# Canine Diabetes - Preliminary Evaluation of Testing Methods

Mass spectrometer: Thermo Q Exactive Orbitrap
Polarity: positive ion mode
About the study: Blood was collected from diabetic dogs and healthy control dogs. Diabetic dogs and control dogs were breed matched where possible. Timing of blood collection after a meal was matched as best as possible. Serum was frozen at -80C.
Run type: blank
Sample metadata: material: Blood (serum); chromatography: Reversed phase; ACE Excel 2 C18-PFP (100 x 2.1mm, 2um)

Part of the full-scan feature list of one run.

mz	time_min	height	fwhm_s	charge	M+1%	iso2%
82.0220	11.05	5.7e5	1	-	-	-
222.1188	11.05	3.3e5	3	2	25	-
102.0068	11.05	2.9e5	5	-	-	-
99.0138	11.05	1.6e5	25	-	-	-
94.5456	11.06	2.5e5	73	-	-	-
235.1134	11.06	2.0e5	2	2	27	-
214.6002	11.06	1.1e5	2	-	-	-
350.2190	11.06	9.3e4	2	-	-	-
192.1378	11.06	6.9e5	2	1	13	-
295.2258	11.06	6.1e5	2	1	19	-
348.2733	11.07	3.8e5	2	1	20	-
327.1404	11.07	3.5e5	3	1	15	-
185.1164	11.07	1.8e5	3	1	14	-
213.5999	11.07	1.6e5	2	2	31	-
385.1826	11.07	1.6e5	2	-	-	-
406.2871	11.07	1.5e5	4	-	-	-
73.5316	11.07	1.5e5	3	-	-	-
131.5522	11.07	1.2e5	70	-	-	-
322.1852	11.07	9.3e4	2	-	-	-
177.1634	11.07	1.3e5	3	-	-	-
405.2835	11.08	5.7e5	4	-	-	-
387.2729	11.08	1.3e5	4	1	27	-
195.1738	11.08	2.9e5	2	1	16	-
89.0080	11.08	2.1e5	1	-	-	-
199.1688	11.08	1.8e5	3	1	17	-
82.0220	11.09	4.8e5	1	-	-	-
82.5371	11.09	2.4e5	3	-	-	-
83.5168	11.09	1.9e5	1	-	-	-
92.5222	11.10	2.8e5	2	-	-	-
616.4619	11.10	2.0e5	4	-	-	-
79.0177	11.10	1.9e5	2	-	-	-
197.1530	11.10	1.1e5	11	-	-	-
83.5168	11.12	2.0e5	4	-	-	-
92.5222	11.12	2.8e5	1	-	-	-
88.5089	11.12	9.8e4	13	-	-	-
73.5316	11.12	1.6e5	2	-	-	-
102.0068	11.13	2.9e5	4	-	-	-
82.5371	11.13	2.8e5	2	-	-	-
192.0652	11.13	9.9e4	2	-	-	-
309.1437	11.14	3.0e5	2	1	19	38
89.0081	11.14	2.5e5	5	-	-	-
172.1691	11.14	9.3e4	2	-	-	-
181.0402	11.15	2.7e5	3	-	-	-
223.0630	11.15	1.1e5	3	-	-	-
82.5370	11.16	2.6e5	1	-	-	-
157.1220	11.16	2.4e5	7	-	-	-
84.0637	11.16	3.7e5	5	-	-	-
196.0964	11.17	5.7e5	2	1	9	-
134.0445	11.17	5.7e5	2	-	-	-
178.0342	11.17	1.2e5	2	-	-	-
149.5206	11.17	1.2e5	2	-	-	-
293.1712	11.17	1.0e5	3	-	-	-
82.0221	11.18	5.6e5	7	-	-	-
83.5168	11.18	1.9e5	3	-	-	-
279.0968	11.19	5.4e5	2	1	13	-
73.5316	11.19	1.4e5	2	-	-	-
335.1595	11.19	1.1e5	2	-	-	-
247.0706	11.19	3.6e5	2	1	14	-
203.0809	11.19	2.3e5	2	1	16	-
91.5044	11.19	4.5e5	13	-	-	-
102.0611	11.19	2.8e5	7	-	-	-
89.0081	11.20	2.4e5	2	-	-	-
73.5316	11.20	1.5e5	4	-	-	-
183.1375	11.21	1.3e5	7	-	-	-
92.5223	11.21	3.1e5	16	-	-	-
95.0438	11.21	2.9e5	11	-	-	-
79.0178	11.21	1.6e5	3	-	-	-
82.0221	11.22	4.7e5	2	-	-	-
89.0081	11.23	2.4e5	1	-	-	-
82.0191	11.23	1.1e5	2	-	-	-
168.0854	11.25	1.6e5	3	-	-	-
82.5370	11.25	2.2e5	1	-	-	-
215.1636	11.26	3.9e5	3	1	17	-
197.1531	11.26	1.8e5	3	1	9	-
82.0221	11.26	5.2e5	4	-	-	-
95.0438	11.26	2.8e5	3	-	-	-
102.0067	11.26	2.8e5	9	-	-	-
83.5168	11.26	1.9e5	2	-	-	-
88.0756	11.27	2.7e5	20	-	-	-
252.1833	11.27	1.2e5	12	-	-	-
79.0177	11.28	1.9e5	3	-	-	-
104.1066	11.28	1.1e5	16	-	-	-
73.5316	11.29	1.5e5	3	-	-	-
134.0445	11.29	5.3e5	2	1	3	-
89.0081	11.29	2.4e5	3	-	-	-
83.5168	11.29	2.1e5	3	-	-	-
178.0342	11.29	1.3e5	2	-	-	-
149.5207	11.29	9.9e4	2	-	-	-
174.6012	11.29	4.5e5	13	-	-	-
266.1508	11.29	2.1e5	15	-	-	-
185.6262	11.31	9.3e4	4	-	-	-
82.0220	11.32	5.1e5	2	-	-	-
268.1875	11.32	4.4e5	15	1	16	-
211.1687	11.32	2.6e5	16	1	15	-
259.2371	11.33	1.2e5	9	-	-	-
79.0178	11.33	1.7e5	3	-	-	-
261.0862	11.33	1.4e5	2	-	-	-
113.5181	11.33	1.1e5	13	-	-	-
82.5371	11.34	2.9e5	10	-	-	-
83.5168	11.34	1.8e5	3	-	-	-
193.1583	11.34	1.8e5	16	-	-	-
102.0610	11.35	3.0e5	8	-	-	-
94.5456	11.35	2.6e5	12	-	-	-
70.0124	11.35	5.7e5	5	-	-	-
225.1954	11.35	3.4e5	2	1	15	-
166.0972	11.35	1.9e5	83	-	-	-
73.5316	11.36	1.8e5	5	-	-	-
90.9766	11.36	1.3e5	84	-	-	-
120.0556	11.36	1.1e5	5	-	-	-
89.0080	11.37	3.0e5	1	-	-	-
83.5168	11.37	1.8e5	1	-	-	-
163.0930	11.37	1.5e5	2	2	25	-
331.2469	11.38	2.2e5	3	1	21	-
91.5044	11.38	5.1e5	10	-	-	-
83.5168	11.39	1.9e5	1	-	-	-
273.2528	11.39	3.6e5	10	1	15	-
259.2371	11.40	1.7e5	2	-	-	-
185.1531	11.40	1.4e5	5	-	-	-
386.1378	11.40	2.7e5	3	-	-	-
166.5448	11.40	1.5e5	3	-	-	-
181.1220	11.40	1.1e5	3	-	-	-
353.2291	11.40	1.0e5	2	-	-	-
149.0232	11.41	2.4e5	2	-	-	-
144.0482	11.41	2.3e5	2	-	-	-
345.1110	11.41	2.1e5	2	1	13	-
167.5374	11.41	2.0e5	2	2	11	-
174.5462	11.41	1.5e5	2	-	-	-
173.0461	11.41	6.4e5	2	2	17	-
172.0456	11.41	4.2e5	2	2	18	-
151.5326	11.41	4.1e5	2	2	15	-
145.5300	11.41	3.3e5	2	-	-	-
151.0347	11.41	2.9e5	4	-	-	-
193.5726	11.41	2.6e5	3	2	24	-
89.0081	11.41	2.6e5	3	-	-	-
569.2164	11.41	2.4e5	2	1	26	-
376.2011	11.41	2.4e5	3	1	29	-
330.0751	11.41	2.4e5	2	1	22	-
223.0959	11.41	2.2e5	2	1	17	-
190.0855	11.41	2.2e5	2	-	-	-
152.5518	11.41	2.1e5	2	2	20	-
289.0486	11.41	2.1e5	3	-	-	-
192.0648	11.41	1.8e5	2	2	25	-
123.0333	11.41	1.6e5	2	-	-	-
350.0900	11.41	1.5e5	2	-	-	-
153.5306	11.41	1.4e5	2	-	-	-
361.0834	11.41	1.4e5	2	1	18	-
361.6141	11.41	1.3e5	2	-	-	-
261.0313	11.41	1.2e5	3	-	-	-
834.3475	11.41	1.2e5	1	1	55	-
135.5576	11.41	1.2e5	2	-	-	-
389.6460	11.41	1.1e5	1	-	-	-
249.5622	11.41	5.0e5	2	2	28	-
310.1015	11.41	4.2e5	2	1	16	-
103.0540	11.41	3.8e5	2	-	-	-
207.0540	11.41	3.8e5	2	2	18	-
149.0594	11.41	3.5e5	2	-	-	-
152.5328	11.41	3.2e5	2	2	23	-
257.0800	11.41	3.0e5	2	2	23	-
131.0491	11.41	3.0e5	2	-	-	-
156.0708	11.41	2.5e5	2	2	28	-
144.5632	11.41	2.3e5	2	-	-	-
174.0438	11.41	2.2e5	2	-	-	-
107.0488	11.41	1.7e5	2	-	-	-
404.1107	11.41	1.7e5	2	1	16	38
277.5934	11.41	1.5e5	2	2	42	-
91.0537	11.41	1.4e5	2	-	-	-
124.5147	11.41	1.3e5	2	-	-	-
575.2332	11.42	2.5e5	2	1	32	-
171.5477	11.42	1.0e5	2	-	-	-
285.1115	11.42	9.5e4	2	-	-	-
363.0839	11.42	1.2e5	2	-	-	-
437.1820	11.42	1.1e5	1	2	49	-
288.1197	11.42	9.9e4	2	-	-	-
614.2433	11.42	1.7e5	1	-	-	-
77.0382	11.42	1.4e5	3	-	-	-
674.5031	11.42	1.3e5	4	-	-	-
409.1505	11.42	1.1e5	1	-	-	-
226.5594	11.43	2.4e5	2	2	37	-
317.1949	11.43	1.5e5	2	-	-	-
339.1764	11.43	1.2e5	2	-	-	-
89.5066	11.43	6.9e5	2	-	-	-
248.5544	11.43	6.1e5	2	-	-	-
269.0674	11.43	2.0e5	1	2	18	-
428.6560	11.43	1.5e5	1	2	32	-
608.2271	11.43	1.2e5	2	-	-	-
276.5853	11.43	3.2e5	2	2	32	-
171.1375	11.43	2.5e5	4	-	-	-
456.6878	11.43	2.5e5	2	2	40	-
304.6163	11.43	2.3e5	2	-	-	-
74.0233	11.43	1.3e5	1	-	-	-
98.0963	11.44	1.8e5	4	-	-	-
91.0084	11.44	1.1e5	1	-	-	-
342.1008	11.44	9.3e4	1	-	-	-
336.1912	11.44	2.9e5	2	-	-	-
144.0200	11.44	1.1e5	2	-	-	-
631.2725	11.44	5.6e5	2	1	39	-
301.0742	11.44	4.6e5	2	1	18	-
170.5397	11.44	2.8e5	3	-	-	-
628.2631	11.44	2.2e5	1	2	62	-
79.0177	11.44	2.1e5	7	-	-	-
